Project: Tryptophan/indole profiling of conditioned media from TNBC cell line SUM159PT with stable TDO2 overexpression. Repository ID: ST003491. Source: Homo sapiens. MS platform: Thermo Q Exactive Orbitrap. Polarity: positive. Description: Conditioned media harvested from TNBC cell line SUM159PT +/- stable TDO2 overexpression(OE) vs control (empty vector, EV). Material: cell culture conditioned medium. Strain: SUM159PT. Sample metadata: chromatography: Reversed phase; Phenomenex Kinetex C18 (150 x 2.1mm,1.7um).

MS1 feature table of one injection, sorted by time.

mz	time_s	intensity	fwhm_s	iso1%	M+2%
238.129	83	2.1e4	24	-	-
235.169	83	1.9e4	37	-	-
269.210	83	1.8e4	18	-	-
208.190	83	1.4e4	7	-	-
71.060	83	1.3e4	4	-	-
103.054	83	5.9e5	2	8	-
81.520	83	4.1e5	15	-	-
136.076	83	2.3e5	2	-	-
107.049	83	1.2e5	2	-	-
146.060	83	1.1e5	2	-	-
144.081	83	1.0e5	2	-	-
93.070	83	8.1e4	2	-	-
231.074	83	8.1e4	2	-	-
94.065	83	7.7e4	2	-	-
190.086	83	5.9e4	2	-	-
174.055	83	4.7e4	2	-	-
163.086	83	3.2e4	2	-	-
148.075	83	3.0e4	1	-	-
91.050	83	2.4e4	38	-	-
169.086	83	2.2e4	23	-	-
159.963	83	2.2e4	16	-	-
109.515	83	1.9e4	7	-	-
159.113	83	1.5e4	3	-	-
133.101	83	1.5e4	22	-	-
139.050	83	1.1e5	2	-	-
94.546	83	9.1e4	5	-	-
111.541	83	6.1e4	4	-	-
132.004	83	5.4e4	39	-	-
180.990	83	5.2e4	43	-	-
91.542	83	3.8e4	4	-	-
68.993	83	2.7e4	11	-	-
199.169	83	2.7e4	27	-	-
88.509	83	2.5e4	5	-	-
193.122	83	2.4e4	3	-	-
185.023	83	2.2e4	16	-	-
97.969	83	2.2e4	5	-	-
121.971	83	2.0e4	26	-	-
171.138	83	2.0e4	37	-	-
153.998	83	1.8e4	34	-	-
91.058	83	1.2e4	7	-	-
130.966	84	1.4e5	53	-	-
159.006	84	3.3e4	37	-	-
71.029	84	2.6e4	36	-	-
150.996	84	1.9e4	3	-	-
141.066	84	1.4e4	16	-	-
139.050	85	1.2e5	3	-	-
162.002	85	3.4e4	38	-	-
101.528	85	3.0e4	7	-	-
98.955	85	2.1e4	21	-	-
141.102	85	2.0e4	6	-	-
185.153	85	1.7e4	14	-	-
156.984	85	1.6e4	14	-	-
110.060	85	1.2e4	5	-	-
110.522	85	1.4e5	7	-	-
404.192	85	1.3e5	2	21	-
150.014	85	8.9e4	45	-	-
229.118	85	6.1e4	2	-	-
205.108	85	3.4e4	2	-	-
212.091	85	3.1e4	2	-	-
124.040	85	2.9e4	4	-	-
268.126	85	2.4e4	2	-	-
112.076	85	1.9e4	39	-	-
110.016	85	1.7e4	7	-	-
170.117	85	1.1e4	3	-	-
102.030	85	1.9e4	14	-	-
125.107	85	1.5e4	14	-	-
92.071	85	1.4e4	14	-	-
122.547	86	5.8e5	2	-	-
236.647	86	2.3e4	3	-	-
352.144	86	1.8e4	3	-	-
102.037	86	1.8e4	6	-	-
130.533	86	1.7e4	3	-	-
121.966	86	1.5e4	7	-	-
149.096	86	1.2e4	6	-	-
83.536	86	9.4e4	44	-	-
173.117	86	2.2e4	36	-	-
128.082	86	1.4e4	4	-	-
88.023	87	3.0e5	13	-	-
237.087	87	1.7e5	3	-	-
267.097	87	1.3e5	3	-	-
309.166	87	4.9e4	2	-	-
120.044	87	4.5e4	3	-	-
110.023	87	1.8e4	18	-	-
165.091	87	1.3e4	4	-	-
137.082	87	1.3e4	3	-	-
223.652	87	3.6e4	2	-	-
164.920	87	2.0e4	37	-	-
142.948	87	1.5e4	12	-	-
215.016	87	1.3e4	4	-	-
144.138	87	1.2e4	4	-	-
191.081	88	2.7e4	2	-	-
203.139	88	2.7e4	2	-	-
136.022	88	1.1e4	6	-	-
115.095	88	1.9e4	35	-	-
200.145	88	5.6e4	2	-	-
221.092	88	4.6e4	3	-	-
327.160	88	2.5e4	2	-	-
187.126	88	1.8e4	13	-	-
174.112	88	1.5e4	6	-	-
141.007	88	1.0e4	3	-	-
102.535	89	2.4e5	43	-	-
103.032	89	2.0e4	31	-	-
199.133	89	1.7e4	14	-	-
149.966	89	1.2e4	6	-	-
295.128	90	3.0e5	2	13	-
220.108	90	3.7e4	2	-	-
188.997	90	2.3e4	37	-	-
103.095	90	1.6e4	37	-	-
191.993	90	1.4e4	7	-	-
139.098	90	1.1e4	3	-	-
449.169	90	1.1e5	3	-	-
165.031	90	8.7e4	2	-	-
384.181	90	2.3e4	2	-	-
249.126	91	5.4e4	3	-	-
316.186	91	2.6e4	3	-	-
130.065	91	1.8e4	5	-	-
233.149	91	4.2e5	2	8	-
189.123	91	3.1e5	2	-	-
330.165	91	1.7e5	3	14	-
241.115	91	4.8e4	2	-	-
333.658	91	4.8e4	2	-	-
83.058	91	4.6e4	6	-	-
173.128	91	4.5e4	2	-	-
143.118	91	4.4e4	2	-	-
311.123	91	3.9e4	2	-	-
236.938	91	3.2e4	22	-	-
201.123	91	2.7e4	2	-	-
153.948	91	2.4e4	39	-	-
150.027	91	1.9e4	31	-	-
142.939	91	1.9e4	37	-	-
159.113	91	1.6e4	6	-	-
203.052	91	1.4e4	7	-	-
354.285	91	1.2e4	9	-	-
164.128	91	1.1e4	5	-	-
199.988	92	3.8e5	47	-	-
190.993	92	2.1e5	41	-	-
167.977	92	1.2e5	44	-	-
176.972	92	1.2e5	42	-	-
169.977	92	9.6e4	56	-	-
141.979	92	7.9e4	40	-	-
114.558	92	4.6e4	11	-	-
123.049	92	4.5e4	11	-	-
156.966	92	3.8e4	44	-	-
280.626	92	3.0e4	2	-	-
97.040	92	3.0e4	39	-	-
96.044	92	2.6e4	42	-	-
167.963	92	2.3e4	40	-	-
90.091	92	1.9e4	39	-	-
169.997	92	1.8e4	21	-	-
172.097	92	1.6e4	8	-	-
159.101	92	1.4e4	9	-	-
254.949	92	1.2e4	5	-	-
137.046	92	1.6e5	3	-	-
251.077	92	1.4e5	3	-	-
401.202	92	4.3e4	3	-	-
273.059	92	4.0e4	2	-	-
338.684	92	3.7e4	2	-	-
130.533	92	2.0e4	9	-	-
126.955	92	1.4e4	9	-	-
146.961	93	1.5e4	12	-	-
200.972	93	8.7e4	56	-	-
101.079	93	3.0e4	3	-	-
193.122	93	1.3e4	8	-	-
246.144	93	4.4e5	2	10	-
128.951	93	2.7e5	46	-	-
110.522	93	1.2e5	4	-	-
111.984	93	1.0e5	20	-	-
164.136	93	3.0e4	45	-	-
127.967	93	2.2e4	14	-	-
141.102	93	1.8e4	9	-	-
171.993	94	2.8e5	44	-	-
186.956	94	2.5e5	44	-	-
148.977	94	1.2e5	45	-	-
278.098	94	1.0e5	2	-	-
227.982	94	8.1e4	31	-	-
345.195	94	7.6e4	3	27	-
555.189	94	7.3e4	2	-	-
111.055	94	3.5e4	45	-	-
324.216	94	2.5e4	21	-	-
99.080	94	2.4e4	38	-	-
204.967	94	2.2e4	28	-	-
127.112	94	1.8e4	35	-	-
329.181	94	1.7e4	2	-	-
122.060	94	1.7e4	9	-	-
189.959	94	1.6e4	11	-	-
165.091	94	1.5e4	5	-	-
124.059	94	1.4e4	23	-	-
113.096	94	1.2e4	4	-	-
606.919	94	2.4e4	19	-	-
238.129	94	1.9e4	4	-	-
288.948	94	1.8e4	27	-	-
252.174	94	1.6e4	13	-	-
185.023	94	1.5e4	5	-	-
133.101	94	1.4e4	5	-	-
201.008	94	1.4e4	3	-	-
110.060	94	1.3e4	4	-	-
224.128	95	3.4e4	9	-	-
268.103	95	1.7e4	9	-	-
121.966	95	1.5e4	3	-	-
137.060	95	1.4e4	13	-	-
140.054	95	1.4e4	4	-	-
250.147	95	1.4e4	2	-	-
223.169	95	1.1e4	3	-	-
95.049	95	1.1e4	3	-	-
261.144	95	2.8e5	2	12	-
243.133	95	1.3e5	2	-	-
266.966	95	8.9e4	24	-	-
279.684	95	6.0e4	2	-	-
316.150	95	5.1e4	2	-	-
172.977	95	3.9e4	45	-	-
112.062	95	3.8e4	17	-	-
129.091	95	1.9e4	33	-	-
82.022	95	1.7e4	9	-	-
143.034	95	1.5e4	12	-	-
109.101	96	3.3e4	45	-	-
160.097	96	2.4e4	3	-	-
201.123	96	2.2e4	2	-	-
140.951	96	1.7e4	8	-	-
200.991	96	1.6e4	14	-	-
121.101	96	1.6e4	4	-	-
98.515	96	1.1e4	3	-	-
139.050	96	2.2e5	7	-	-
121.040	97	8.1e4	3	-	-
260.160	97	7.7e4	2	-	-
139.050	97	2.0e5	2	-	-
182.081	97	1.4e5	2	-	-
228.116	97	1.3e5	2	-	-
129.052	97	2.8e4	6	-	-
194.117	98	4.4e5	2	-	-
240.180	98	2.2e5	2	-	-
126.972	98	1.0e5	53	-	-
351.182	98	1.0e5	2	-	-
116.972	98	5.2e4	7	-	-
161.970	98	3.2e4	7	-	-
185.983	98	3.2e4	7	-	-
176.953	98	1.9e4	3	-	-
128.107	98	1.9e4	14	-	-
118.123	98	1.6e4	9	-	-
88.112	98	1.5e4	4	-	-
227.102	98	3.6e5	2	-	-
202.107	98	2.8e5	2	-	-
142.086	98	2.0e5	2	-	-
281.149	98	1.9e5	2	-	-
212.149	98	1.1e5	2	-	-
294.155	98	3.1e4	2	-	-
116.962	98	2.2e4	8	-	-
119.957	98	1.9e4	4	-	-
206.139	99	4.2e5	1	-	-
231.084	99	2.4e5	1	-	-
173.078	99	1.8e5	2	-	-
151.097	99	1.3e5	2	-	-
209.102	99	7.9e4	2	-	-
129.102	99	4.2e4	2	-	-
203.139	99	6.2e5	1	-	-
311.159	99	4.6e5	1	-	-
245.186	99	3.2e5	1	-	-
340.170	99	2.1e5	1	-	-
237.123	99	1.7e5	1	-	-
297.168	99	1.4e5	1	-	-
133.975	99	6.2e4	6	-	-
474.227	99	5.3e5	1	81	-
366.692	99	4.6e5	1	-	-
100.510	99	3.6e5	10	-	-
617.788	99	3.2e5	1	-	-
98.014	99	1.3e5	52	-	-
108.517	99	1.3e5	5	-	-
100.112	99	1.1e5	1	-	-
100.014	99	5.9e4	9	-	-
109.515	99	5.8e4	4	-	-
122.096	99	5.5e4	2	-	-
226.012	99	4.5e4	3	-	-
143.959	99	4.0e4	4	-	-
360.189	100	5.3e5	1	-	-
221.116	100	2.6e5	2	-	-
201.123	100	2.4e5	1	-	-
219.134	100	1.2e5	1	-	-
306.145	100	1.2e5	2	-	-
209.092	100	9.9e4	1	-	-
326.207	100	5.7e4	1	-	-
272.171	100	5.4e4	2	-	-
116.071	100	6.1e5	2	-	-
549.936	100	4.7e5	1	88	-
130.050	100	4.1e5	2	-	-
148.051	100	3.8e5	1	-	-
287.160	100	3.6e5	2	-	-
148.060	100	3.3e5	2	-	-
86.096	100	2.6e5	3	-	-
367.208	100	2.3e5	1	-	-
313.104	100	2.3e5	1	-	-
153.139	100	1.5e5	2	-	-
251.136	100	1.5e5	2	-	-
357.213	100	1.3e5	2	-	-
348.176	100	1.2e5	2	-	-
318.166	100	7.0e4	2	-	-
120.081	100	6.1e5	2	-	-
253.118	100	4.5e5	1	-	-
605.602	100	3.4e5	1	-	-
661.653	100	2.6e5	1	119	-
367.151	100	2.5e5	1	-	-
376.171	100	2.4e5	1	-	-
117.091	100	1.4e5	2	-	-
551.250	100	1.4e5	2	-	-
152.128	100	9.9e4	3	-	-
70.065	100	8.9e4	2	-	-
101.509	100	5.8e4	6	-	-
366.166	101	6.1e5	1	-	-
132.081	101	4.8e5	1	11	-
118.065	101	4.0e5	1	-	-
203.091	101	2.9e5	1	-	-
170.060	101	2.1e5	1	-	-
286.176	101	2.0e5	1	-	-
545.256	101	1.9e5	1	-	-
253.128	101	1.9e5	1	-	-
72.081	101	1.5e5	3	-	-
510.220	101	1.2e5	2	-	-
91.028	101	9.2e4	5	-	-
111.541	101	8.1e4	7	-	-
592.553	101	6.1e5	1	79	-
474.845	101	4.3e5	1	-	-
295.165	101	3.3e5	2	-	-
186.981	101	1.5e5	16	-	-
789.736	101	1.3e5	1	-	-
101.060	101	1.0e5	2	-	-
115.075	101	8.7e4	6	-	-
140.996	101	6.3e4	14	-	-
115.964	101	4.9e5	11	-	-
88.076	101	4.5e5	2	-	-
881.668	101	3.6e5	1	-	-
881.418	101	3.4e5	1	-	-
197.128	101	3.3e5	1	-	-
610.337	101	2.5e5	1	-	-
158.097	101	2.0e5	1	-	-
533.299	101	1.9e5	2	-	-
881.167	101	1.9e5	1	87	-
187.108	101	1.7e5	2	-	-
334.139	101	1.6e5	2	-	-
790.405	101	1.2e5	1	-	-
209.138	101	7.5e4	1	-	-
124.041	101	6.0e4	6	-	-
816.236	102	4.7e5	1	-	-
816.035	102	3.4e5	1	-	-
816.637	102	2.2e5	1	-	-
174.113	102	2.1e5	1	-	-
117.959	102	2.0e5	11	-	-
868.368	102	1.8e5	1	-	-
167.107	102	1.5e5	3	-	-
625.392	102	1.4e5	1	-	-
225.109	102	1.2e5	2	-	-
143.107	102	1.2e5	2	-	-
135.102	102	5.1e5	2	-	-
190.050	102	2.0e5	2	-	-
82.065	102	1.8e5	6	-	-
155.154	102	1.7e5	1	-	-
334.222	102	1.2e5	2	-	-
89.060	102	1.1e5	4	-	-
139.075	102	6.7e4	6	-	-
360.212	103	6.0e5	1	-	-
80.049	103	4.3e5	7	-	-
287.080	103	1.9e5	2	-	-
144.102	103	1.4e5	2	-	-
94.545	103	1.3e5	8	-	-
714.471	103	1.3e5	2	-	-
99.080	103	1.2e5	2	-	-
125.071	103	4.1e4	9	-	-
217.107	103	4.5e5	2	-	-
159.084	103	2.6e5	4	-	-
167.998	103	2.0e5	11	-	-
173.081	103	1.4e5	1	-	-
124.087	103	1.3e5	13	-	-
171.034	103	1.3e5	11	-	-
160.097	103	1.1e5	2	-	-
173.030	103	1.0e5	52	-	-
192.976	103	8.0e4	11	-	-
194.975	103	5.9e4	26	-	-
97.065	103	5.2e4	10	-	-
79.042	103	4.8e4	7	-	-
538.359	103	5.9e5	1	-	-
123.040	103	5.0e5	13	-	-
136.073	103	4.1e5	1	-	-
156.081	103	3.7e5	1	-	-
608.384	103	2.6e5	1	-	-
385.317	103	2.5e5	1	-	-
112.520	103	2.4e5	4	-	-
110.522	103	2.3e5	4	-	-
190.979	103	1.8e5	21	-	-
120.026	103	9.7e4	5	-	-
118.032	103	8.9e4	5	-	-
141.091	103	8.4e4	10	-	-
125.038	103	8.4e4	10	-	-
833.214	103	7.7e4	1	-	-
112.967	103	7.4e4	54	-	-
193.143	104	3.5e5	2	-	-
268.190	104	2.7e5	1	-	-
221.066	104	2.5e5	1	-	-
231.122	104	2.3e5	2	-	-
227.677	104	1.6e5	1	-	-
260.185	104	1.3e5	1	-	-
271.115	104	9.8e4	1	-	-
213.111	104	9.6e4	1	-	-
588.408	104	2.8e5	1	-	-
